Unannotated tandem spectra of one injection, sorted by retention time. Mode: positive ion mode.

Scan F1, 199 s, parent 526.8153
185.1283 ... 34, 185.1645 ... 23, 213.1624 ... 9, 229.1538 ... 100, 245.1904 ... 15, 284.1958 ... 63, 302.1474 ... 13, 344.2537 ... 12, 397.2803 ... 48, 526.8119 ... 16

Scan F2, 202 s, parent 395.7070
86.0949 ... 13, 120.0811 ... 14, 155.0785 ... 10, 215.1371 ... 11, 217.1337 ... 22, 229.1519 ... 100, 233.1280 ... 21, 245.1263 ... 30, 261.1219 ... 29, 394.1769 ... 12

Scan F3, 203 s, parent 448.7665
116.0687 ... 76, 120.0809 ... 22, 171.1501 ... 29, 199.1416 ... 59, 200.1491 ... 14, 226.1068 ... 14, 227.1737 ... 100, 245.1238 ... 16, 279.1666 ... 23, 284.2027 ... 13

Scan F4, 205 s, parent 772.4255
211.1434 ... 41, 227.0996 ... 21, 227.1721 ... 23, 229.1521 ... 47, 243.1326 ... 24, 245.1178 ... 23, 263.1381 ... 27, 358.1990 ... 66, 770.3886 ... 24, 772.4235 ... 100

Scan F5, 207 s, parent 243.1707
130.0892 ... 90, 141.0990 ... 68, 155.1065 ... 89, 157.0967 ... 67, 158.0738 ... 21, 197.1230 ... 60, 214.1308 ... 65, 227.1788 ... 100

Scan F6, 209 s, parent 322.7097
116.0710 ... 100, 151.1211 ... 13, 162.0892 ... 13, 178.1293 ... 47, 179.1389 ... 28, 291.2223 ... 33, 293.1986 ... 15, 319.2077 ... 62, 320.2084 ... 14, 321.0580 ... 13

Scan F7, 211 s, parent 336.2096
86.0976 ... 20, 98.0627 ... 10, 120.0809 ... 100, 132.1007 ... 65, 167.1172 ... 26, 171.1479 ... 45, 195.1042 ... 13, 197.1272 ... 14, 199.1431 ... 34, 297.2029 ... 9

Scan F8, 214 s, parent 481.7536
120.0816 ... 100, 215.1351 ... 27, 223.1099 ... 84, 224.1128 ... 24, 227.1056 ... 48, 229.1533 ... 40, 244.1277 ... 28, 245.1310 ... 48, 326.1583 ... 24, 471.2153 ... 28

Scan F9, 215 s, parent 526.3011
158.0781 ... 15, 171.0925 ... 19, 215.1365 ... 38, 227.1537 ... 18, 229.1559 ... 33, 268.1409 ... 11, 284.1770 ... 11, 312.1698 ... 19, 395.2234 ... 18, 526.2971 ... 100

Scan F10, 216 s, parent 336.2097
86.0986 ... 75, 120.0677 ... 44, 120.0819 ... 73, 132.0995 ... 99, 170.1335 ... 33, 171.1481 ... 100, 196.0965 ... 35, 197.1282 ... 45, 199.1442 ... 68, 295.1921 ... 45

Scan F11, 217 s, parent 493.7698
116.0714 ... 100, 183.1484 ... 22, 217.1293 ... 14, 229.1534 ... 62, 233.1279 ... 17, 235.1413 ... 29, 245.1266 ... 26, 263.1410 ... 28, 264.1335 ... 12, 480.2828 ... 14

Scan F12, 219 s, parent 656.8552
104.0544 ... 46, 116.0724 ... 48, 199.1449 ... 36, 229.1538 ... 81, 230.1135 ... 100, 231.1133 ... 26, 244.1332 ... 56, 245.1162 ... 48, 344.1767 ... 25, 532.2408 ... 22

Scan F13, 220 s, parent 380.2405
116.0731 ... 7, 118.0894 ... 8, 171.1129 ... 8, 180.1105 ... 73, 187.1412 ... 7, 229.1543 ... 100, 230.1537 ... 14, 293.1973 ... 22, 321.1919 ... 30, 322.1955 ... 10

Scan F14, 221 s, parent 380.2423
180.0933 ... 50, 180.1141 ... 84, 181.1224 ... 39, 183.1578 ... 26, 229.1501 ... 100, 245.1091 ... 27, 292.1578 ... 32, 300.1602 ... 24, 321.1854 ... 25, 358.2116 ... 37

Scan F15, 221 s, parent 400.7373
110.0736 ... 14, 116.0697 ... 100, 117.0766 ... 25, 136.0788 ... 22, 175.0989 ... 16, 229.1501 ... 54, 245.1393 ... 14, 334.1780 ... 12, 343.1951 ... 12, 362.1765 ... 22

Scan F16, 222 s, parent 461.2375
116.0681 ... 65, 120.0768 ... 44, 183.1448 ... 47, 201.1217 ... 39, 229.1521 ... 100, 230.1135 ... 35, 235.1411 ... 42, 263.1359 ... 33, 277.1343 ... 41, 404.1356 ... 32

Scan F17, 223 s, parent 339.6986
116.0704 ... 100, 183.0930 ... 15, 185.1081 ... 14, 195.0949 ... 10, 212.1183 ... 95, 213.1218 ... 18, 223.0827 ... 14, 280.1783 ... 11, 325.2036 ... 29, 326.2054 ... 12

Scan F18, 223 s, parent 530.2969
86.0968 ... 11, 116.0740 ... 11, 215.1348 ... 27, 226.1165 ... 15, 229.1535 ... 100, 244.1239 ... 13, 245.1266 ... 12, 318.7174 ... 10, 344.1912 ... 10, 530.2957 ... 63

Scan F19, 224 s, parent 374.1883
116.0541 ... 29, 116.0720 ... 100, 136.0739 ... 42, 205.0984 ... 32, 231.1212 ... 32, 231.1478 ... 43, 233.1282 ... 92, 261.1256 ... 39, 263.1401 ... 30, 279.1438 ... 31

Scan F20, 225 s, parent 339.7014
116.0702 ... 100, 185.1034 ... 13, 196.0954 ... 9, 212.1189 ... 81, 213.1256 ... 8, 221.1239 ... 10, 223.0815 ... 8, 259.1496 ... 11, 280.1808 ... 8, 325.2023 ... 32

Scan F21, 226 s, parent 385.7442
86.0856 ... 29, 120.0865 ... 62, 187.1088 ... 40, 199.1432 ... 100, 212.1433 ... 36, 215.1325 ... 60, 216.1407 ... 38, 244.1314 ... 36, 267.1315 ... 53, 342.1781 ... 56

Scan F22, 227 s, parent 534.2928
116.0708 ... 15, 203.1383 ... 12, 213.1583 ... 12, 215.1222 ... 12, 215.1437 ... 12, 227.1036 ... 16, 229.1546 ... 89, 230.1606 ... 21, 245.1112 ... 100, 341.2171 ... 22

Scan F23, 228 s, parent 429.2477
158.0837 ... 14, 168.0799 ... 6, 171.0941 ... 31, 215.1398 ... 7, 227.1556 ... 27, 298.1738 ... 44, 299.1777 ... 16, 312.1638 ... 21, 316.1586 ... 21, 429.2474 ... 100

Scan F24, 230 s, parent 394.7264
116.0731 ... 62, 194.1149 ... 43, 223.1386 ... 100, 224.1049 ... 31, 229.1251 ... 34, 229.1566 ... 64, 236.1490 ... 29, 269.1487 ... 29, 279.1311 ... 44, 293.1143 ... 30

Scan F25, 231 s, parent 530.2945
227.1167 ... 56, 228.1197 ... 19, 229.1548 ... 49, 255.1123 ... 95, 256.1086 ... 16, 283.1059 ... 100, 284.1090 ... 25, 380.1602 ... 38, 511.2602 ... 18, 530.2968 ... 19

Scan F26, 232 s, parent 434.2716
120.0805 ... 26, 132.1012 ... 77, 169.1311 ... 83, 197.1280 ... 100, 279.1661 ... 28, 294.1823 ... 38, 296.1939 ... 57, 297.1996 ... 33, 395.2607 ... 84, 396.2676 ... 36

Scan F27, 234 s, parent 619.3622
169.1344 ... 39, 199.1051 ... 25, 213.1602 ... 52, 227.1046 ... 32, 229.1571 ... 32, 245.1200 ... 34, 312.2235 ... 52, 326.2050 ... 26, 344.1794 ... 100, 583.3243 ... 31

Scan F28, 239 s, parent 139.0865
121.0763 ... 44, 139.0884 ... 100

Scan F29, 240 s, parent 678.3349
116.0719 ... 35, 183.1518 ... 72, 211.1455 ... 48, 229.1535 ... 100, 230.1150 ... 48, 244.1270 ... 57, 245.1122 ... 72, 325.1393 ... 58, 326.2014 ... 55, 678.3403 ... 57

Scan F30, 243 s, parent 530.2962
98.0866 ... 14, 183.1523 ... 15, 229.1555 ... 100, 244.1112 ... 13, 245.1287 ... 27, 255.1135 ... 21, 256.1139 ... 15, 283.1080 ... 20, 368.1689 ... 17, 530.3004 ... 25

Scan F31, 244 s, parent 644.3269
229.1217 ... 13, 229.1543 ... 100, 230.1132 ... 12, 230.1556 ... 20, 244.1289 ... 20, 259.1486 ... 10, 340.1868 ... 12, 360.1909 ... 11, 439.2796 ... 10, 485.2383 ... 10

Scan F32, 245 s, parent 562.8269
171.1461 ... 39, 195.1117 ... 21, 199.1421 ... 27, 229.1535 ... 100, 242.1483 ... 20, 245.1205 ... 27, 326.1940 ... 21, 344.1778 ... 58, 345.1716 ... 25, 455.2601 ... 27

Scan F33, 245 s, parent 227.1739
107.0755 ... 5, 114.0883 ... 5, 154.1614 ... 7, 169.0876 ... 11, 182.1389 ... 7, 198.1926 ... 7, 199.1812 ... 8, 227.1777 ... 100

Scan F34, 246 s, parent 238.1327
105.0354 ... 9, 121.0830 ... 6, 135.1092 ... 10, 139.0951 ... 7, 163.0804 ... 17, 184.1027 ... 6, 194.1222 ... 6, 238.1318 ... 100

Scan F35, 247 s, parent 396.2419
116.0659 ... 9, 183.0853 ... 10, 185.1030 ... 16, 212.1193 ... 37, 229.1112 ... 9, 229.1525 ... 100, 230.1502 ... 10, 280.1818 ... 11, 325.2036 ... 12, 353.1541 ... 10

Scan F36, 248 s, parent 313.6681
116.0700 ... 71, 178.0568 ... 17, 188.0456 ... 21, 206.0557 ... 44, 211.1418 ... 13, 273.0969 ... 19, 273.1340 ... 100, 274.0975 ... 12, 274.1346 ... 19, 301.1285 ... 72

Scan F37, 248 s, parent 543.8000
116.0700 ... 100, 213.0913 ... 20, 229.1536 ... 33, 233.1375 ... 18, 245.1260 ... 17, 255.1146 ... 15, 261.1398 ... 25, 262.1357 ... 16, 284.1607 ... 18, 358.1913 ... 22

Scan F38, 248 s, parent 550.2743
213.1228 ... 63, 217.1314 ... 45, 229.1536 ... 99, 230.1099 ... 100, 230.1655 ... 38, 231.1124 ... 42, 235.1454 ... 34, 314.1810 ... 36, 337.2258 ... 37, 359.1612 ... 30

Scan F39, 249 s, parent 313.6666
116.0715 ... 56, 160.0506 ... 12, 178.0600 ... 7, 183.1509 ... 6, 188.0471 ... 11, 206.0551 ... 32, 255.1261 ... 9, 273.1340 ... 100, 274.1349 ... 20, 301.1285 ... 33

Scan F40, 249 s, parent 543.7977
86.0882 ... 20, 116.0687 ... 100, 129.0967 ... 21, 207.1126 ... 39, 211.1395 ... 18, 217.1357 ... 21, 229.1546 ... 55, 245.1090 ... 17, 261.1341 ... 24, 364.1806 ... 17

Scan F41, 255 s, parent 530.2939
127.0840 ... 31, 147.0761 ... 22, 151.1230 ... 22, 180.0859 ... 26, 229.1165 ... 25, 229.1574 ... 78, 230.1641 ... 25, 271.1447 ... 29, 527.2745 ... 29, 530.2975 ... 100

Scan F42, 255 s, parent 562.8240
171.1587 ... 50, 193.0937 ... 39, 195.1163 ... 41, 199.1424 ... 58, 227.0983 ... 53, 229.1555 ... 46, 230.1116 ... 100, 342.1812 ... 49, 344.1780 ... 55, 405.7160 ... 39

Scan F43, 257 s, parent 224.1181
116.0007 ... 7, 178.0906 ... 5, 178.1189 ... 8, 182.0947 ... 9, 183.0872 ... 6, 196.1414 ... 5, 208.0802 ... 11, 224.1172 ... 100

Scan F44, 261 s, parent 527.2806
200.0402 ... 23, 200.0713 ... 68, 201.0726 ... 13, 229.1552 ... 83, 230.1446 ... 14, 249.0444 ... 12, 271.1442 ... 23, 299.1377 ... 100, 300.1422 ... 22, 418.2445 ... 11

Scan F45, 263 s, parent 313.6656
116.0734 ... 100, 117.0669 ... 16, 169.0803 ... 12, 183.1568 ... 11, 188.0463 ... 22, 206.0486 ... 15, 229.1579 ... 15, 250.0989 ... 11, 273.1326 ... 50, 301.1292 ... 40

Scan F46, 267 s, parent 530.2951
127.0907 ... 22, 205.0781 ... 23, 220.0923 ... 28, 227.1181 ... 24, 229.1534 ... 100, 309.0213 ... 27, 326.1853 ... 28, 398.2045 ... 23, 527.2905 ... 22, 527.9498 ... 24

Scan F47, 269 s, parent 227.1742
87.0868 ... 8, 130.0496 ... 7, 167.0787 ... 7, 175.1512 ... 7, 180.0379 ... 9, 181.0972 ... 10, 193.1583 ... 23, 199.1683 ... 6, 212.1821 ... 6, 227.1744 ... 100

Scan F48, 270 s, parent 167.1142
91.0509 ... 21, 120.0831 ... 27, 121.0795 ... 5, 156.9587 ... 20, 162.0086 ... 17, 167.1173 ... 100

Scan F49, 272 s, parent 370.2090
178.0562 ... 9, 183.1476 ... 20, 188.0443 ... 12, 211.1459 ... 9, 229.1531 ... 88, 230.1595 ... 17, 273.1330 ... 100, 274.0826 ... 9, 301.1318 ... 46, 302.1282 ... 15

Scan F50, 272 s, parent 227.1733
86.0892 ... 7, 97.9905 ... 11, 114.0882 ... 7, 134.8854 ... 5, 163.9915 ... 8, 181.0964 ... 8, 182.1503 ... 22, 193.1582 ... 4, 197.0982 ... 6, 227.1751 ... 100

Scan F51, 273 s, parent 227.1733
154.1512 ... 12, 161.9726 ... 8, 167.1388 ... 2, 181.0943 ... 8, 182.1544 ... 13, 198.1278 ... 7, 199.1819 ... 11, 208.1438 ... 14, 227.1729 ... 100

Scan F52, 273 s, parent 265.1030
263.1425 ... 7, 265.1026 ... 100

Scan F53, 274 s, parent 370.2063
160.0415 ... 16, 178.0576 ... 17, 183.1481 ... 22, 229.1537 ... 100, 230.1492 ... 16, 273.1289 ... 81, 274.1388 ... 16, 299.1059 ... 17, 301.1259 ... 66, 302.1241 ... 23

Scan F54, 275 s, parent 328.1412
116.0707 ... 23, 185.1665 ... 59, 213.1561 ... 74, 217.1113 ... 22, 232.1012 ... 17, 238.1152 ... 29, 244.1278 ... 100, 245.1246 ... 21, 310.1347 ... 25, 326.0142 ... 27

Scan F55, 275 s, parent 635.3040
233.1310 ... 16, 261.1291 ... 22, 311.1975 ... 11, 357.1794 ... 100, 358.1830 ... 24, 425.1976 ... 13, 440.2619 ... 11, 492.2614 ... 17, 520.2378 ... 45, 521.2368 ... 27

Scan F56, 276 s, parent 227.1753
109.1069 ... 15, 146.1225 ... 10, 181.0837 ... 12, 182.1585 ... 22, 185.0597 ... 10, 199.1723 ... 9, 200.1341 ... 5, 209.1271 ... 9, 227.1749 ... 100

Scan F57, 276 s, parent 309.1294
144.0296 ... 6, 186.1071 ... 6, 211.1265 ... 8, 219.0929 ... 9, 237.1033 ... 21, 245.1688 ... 6, 257.1143 ... 10, 265.0414 ... 6, 303.0880 ... 6, 309.1257 ... 100

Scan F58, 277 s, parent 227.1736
87.0531 ... 10, 118.0861 ... 20, 164.1391 ... 9, 181.1005 ... 17, 181.1674 ... 13, 182.1510 ... 17, 199.1818 ... 16, 200.1894 ... 7, 210.0950 ... 14, 227.1739 ... 100

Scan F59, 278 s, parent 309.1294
140.1426 ... 14, 175.1296 ... 18, 191.1366 ... 3, 202.1081 ... 10, 265.0771 ... 9, 307.1000 ... 20, 309.1304 ... 100

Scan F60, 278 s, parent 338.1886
190.1093 ... 16, 204.1085 ... 15, 232.1159 ... 17, 247.1266 ... 62, 261.1166 ... 20, 293.1889 ... 19, 309.1357 ... 19, 310.1912 ... 15, 331.1141 ... 23, 338.1837 ... 100

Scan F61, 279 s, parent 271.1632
151.0867 ... 15, 158.1158 ... 9, 171.1059 ... 11, 189.1624 ... 11, 197.1376 ... 9, 211.1408 ... 29, 212.1535 ... 8, 239.1350 ... 100, 253.1479 ... 12, 267.1046 ... 9

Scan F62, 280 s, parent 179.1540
123.0954 ... 6, 179.1537 ... 100

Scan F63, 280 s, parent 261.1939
123.0938 ... 10, 177.1410 ... 10, 203.1583 ... 7, 223.0835 ... 9, 233.1210 ... 8, 243.1676 ... 6, 244.0712 ... 8, 245.1371 ... 8, 256.0656 ... 7, 261.1949 ... 100

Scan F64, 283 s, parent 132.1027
86.0974 ... 28, 132.1041 ... 100

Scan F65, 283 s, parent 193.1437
83.0735 ... 100, 84.0830 ... 64, 95.9507 ... 6, 121.0914 ... 30, 135.0378 ... 30, 153.0623 ... 8

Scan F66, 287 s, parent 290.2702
98.9873 ... 16, 100.0495 ... 22, 110.0489 ... 30, 116.0722 ... 22, 117.0730 ... 18, 127.1110 ... 21, 223.1478 ... 17, 244.0865 ... 18, 251.1482 ... 18, 290.2670 ... 100

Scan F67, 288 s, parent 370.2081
188.0430 ... 30, 215.1242 ... 24, 228.1001 ... 24, 229.1494 ... 100, 230.1513 ... 43, 232.0576 ... 25, 273.1334 ... 90, 289.1331 ... 24, 301.1284 ... 63, 351.1518 ... 25

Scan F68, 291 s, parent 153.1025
126.0959 ... 39, 135.0898 ... 34, 153.1029 ... 100

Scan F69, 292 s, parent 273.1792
146.1200 ... 6, 183.0716 ... 10, 195.1442 ... 11, 195.1765 ... 8, 213.1155 ... 9, 213.1589 ... 100, 214.1342 ... 8, 241.1445 ... 12, 242.1567 ... 11, 273.1765 ... 46

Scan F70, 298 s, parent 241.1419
87.0823 ... 41, 109.0685 ... 25, 111.0738 ... 22, 155.0720 ... 62, 181.1231 ... 100, 182.1255 ... 28, 199.1346 ... 12, 225.1468 ... 24, 226.1517 ... 12, 241.1390 ... 18

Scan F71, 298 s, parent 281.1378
87.0779 ... 100, 150.0027 ... 78, 183.1688 ... 29, 205.0201 ... 74, 222.1256 ... 94, 279.1107 ... 71

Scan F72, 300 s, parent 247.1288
124.0838 ... 77, 228.1146 ... 100, 234.8386 ... 33, 245.0819 ... 81

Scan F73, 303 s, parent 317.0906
153.1653 ... 25, 207.1333 ... 11, 242.0786 ... 15, 243.0865 ... 16, 289.0718 ... 28, 290.1081 ... 31, 291.0085 ... 12, 298.2419 ... 11, 315.1708 ... 28, 317.0865 ... 100

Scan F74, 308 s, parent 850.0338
228.9120 ... 11, 256.9625 ... 9, 471.9628 ... 10, 543.8972 ... 12, 675.9605 ... 18, 808.0000 ... 100, 808.9504 ... 17, 809.0010 ... 27, 810.0166 ... 10, 850.0385 ... 36

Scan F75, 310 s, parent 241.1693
107.0550 ... 11, 108.0474 ... 18, 224.1362 ... 13, 225.1343 ... 19, 226.1137 ... 11, 226.1441 ... 13, 233.1083 ... 11, 241.1689 ... 100

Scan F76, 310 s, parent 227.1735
96.0631 ... 19, 121.0741 ... 16, 169.0969 ... 4, 181.0903 ... 43, 182.1421 ... 8, 185.0509 ... 14, 199.1820 ... 15, 227.1746 ... 100

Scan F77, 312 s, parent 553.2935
119.0809 ... 14, 135.0805 ... 12, 139.0858 ... 100, 229.1605 ... 18, 230.1198 ... 10, 255.0021 ... 11, 281.1417 ... 18, 303.0556 ... 15, 415.2088 ... 33, 437.1956 ... 14

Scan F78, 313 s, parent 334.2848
97.0679 ... 9, 195.9949 ... 8, 276.2084 ... 6, 279.2175 ... 6, 289.2655 ... 11, 299.0595 ... 7, 317.2532 ... 45, 318.2562 ... 8, 319.2777 ... 9, 334.2838 ... 100

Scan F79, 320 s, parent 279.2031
112.9403 ... 7, 133.0975 ... 12, 205.0791 ... 7, 213.9850 ... 10, 219.0648 ... 6, 219.1007 ... 8, 225.2245 ... 11, 247.1895 ... 7, 248.1887 ... 10, 279.2050 ... 100

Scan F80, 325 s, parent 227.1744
116.0687 ... 6, 181.0941 ... 17, 182.1513 ... 29, 191.1788 ... 12, 199.1379 ... 22, 225.1256 ... 12, 227.1770 ... 100

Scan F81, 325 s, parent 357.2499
212.1340 ... 7, 229.1494 ... 6, 251.1108 ... 5, 268.1476 ... 5, 301.1887 ... 21, 302.1873 ... 8, 303.1800 ... 5, 339.2339 ... 6, 355.2779 ... 6, 357.2530 ... 100

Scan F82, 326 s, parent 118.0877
76.9271 ... 18, 118.0868 ... 100

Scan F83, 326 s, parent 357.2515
130.0509 ... 7, 143.0750 ... 9, 148.0554 ... 7, 197.1121 ... 8, 197.1295 ... 7, 208.1126 ... 8, 227.1018 ... 7, 245.1406 ... 7, 301.1885 ... 12, 357.2534 ... 100

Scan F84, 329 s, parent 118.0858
118.0740 ... 59, 118.0879 ... 100, 118.3562 ... 4

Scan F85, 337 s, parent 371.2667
116.0709 ... 9, 132.8897 ... 16, 141.1468 ... 11, 165.0906 ... 11, 282.1738 ... 8, 301.0816 ... 9, 304.0711 ... 9, 315.2083 ... 42, 369.2703 ... 8, 371.2678 ... 100

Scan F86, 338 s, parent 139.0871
96.0713 ... 11, 109.0791 ... 28, 121.0795 ... 24, 130.0863 ... 6, 139.0885 ... 100

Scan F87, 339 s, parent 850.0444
216.9617 ... 8, 257.1955 ... 7, 290.9240 ... 7, 299.9250 ... 8, 371.0900 ... 7, 675.9550 ... 10, 675.9969 ... 17, 807.9968 ... 100, 809.0056 ... 14, 850.0424 ... 29

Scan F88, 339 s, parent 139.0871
95.0494 ... 10, 109.0570 ... 8, 109.0788 ... 7, 121.0759 ... 18, 139.0893 ... 100

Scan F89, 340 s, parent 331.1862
123.1144 ... 3, 182.0600 ... 3, 185.1319 ... 4, 199.1586 ... 3, 269.0330 ... 3, 276.0980 ... 3, 276.1530 ... 7, 277.1532 ... 3, 314.1064 ... 3, 331.1865 ... 100

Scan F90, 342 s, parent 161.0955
132.0821 ... 4, 161.0985 ... 100

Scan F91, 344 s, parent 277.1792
82.9435 ... 19, 165.0567 ... 30, 175.1066 ... 24, 179.0325 ... 12, 209.0549 ... 12, 221.0813 ... 12, 221.1128 ... 100, 222.1097 ... 20, 231.1156 ... 19, 241.2540 ... 11

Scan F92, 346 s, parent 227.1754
86.0511 ... 14, 86.0977 ... 12, 169.1000 ... 9, 181.0883 ... 12, 182.1485 ... 11, 195.1699 ... 13, 199.1803 ... 10, 225.1438 ... 10, 227.1733 ... 100

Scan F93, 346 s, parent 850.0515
237.9363 ... 9, 329.9695 ... 8, 391.9539 ... 7, 411.9298 ... 9, 523.9586 ... 11, 543.9583 ... 14, 675.9807 ... 10, 807.9968 ... 100, 809.0049 ... 34, 850.0594 ... 24

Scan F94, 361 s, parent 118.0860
118.0866 ... 100, 118.5461 ... 5

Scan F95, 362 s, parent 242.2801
209.1273 ... 16, 209.1973 ... 3, 242.2814 ... 100

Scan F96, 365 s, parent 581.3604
86.1006 ... 33, 159.0800 ... 14, 183.1427 ... 17, 215.1220 ... 21, 221.1715 ... 16, 279.2249 ... 23, 359.1889 ... 21, 428.2647 ... 15, 557.2007 ... 16, 581.3517 ... 100

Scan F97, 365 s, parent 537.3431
211.1550 ... 9, 217.0831 ... 10, 223.0993 ... 14, 249.0139 ... 15, 259.1634 ... 12, 305.1054 ... 10, 360.0010 ... 9, 513.2322 ... 10, 517.3725 ... 9, 537.3372 ... 100

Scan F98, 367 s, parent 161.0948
115.0984 ... 13, 161.0974 ... 100

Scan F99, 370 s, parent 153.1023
107.0549 ... 100

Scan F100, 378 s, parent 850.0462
247.9237 ... 10, 279.1634 ... 13, 421.9806 ... 10, 655.9686 ... 20, 675.9703 ... 20, 737.4010 ... 10, 807.8352 ... 12, 808.0082 ... 100, 808.9993 ... 23, 850.0493 ... 46

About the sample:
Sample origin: Staphylococcus capitis
MS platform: maXis
Study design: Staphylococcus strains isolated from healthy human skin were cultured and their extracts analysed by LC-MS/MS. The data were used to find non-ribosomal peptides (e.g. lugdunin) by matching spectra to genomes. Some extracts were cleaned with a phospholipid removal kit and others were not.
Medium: Tryptic Soy Broth
Material: bacterial culture supernatant extract
Extract: methanol
Setting: healthy human skin isolate
Dataset: Staphylococcus healthy skin isolates
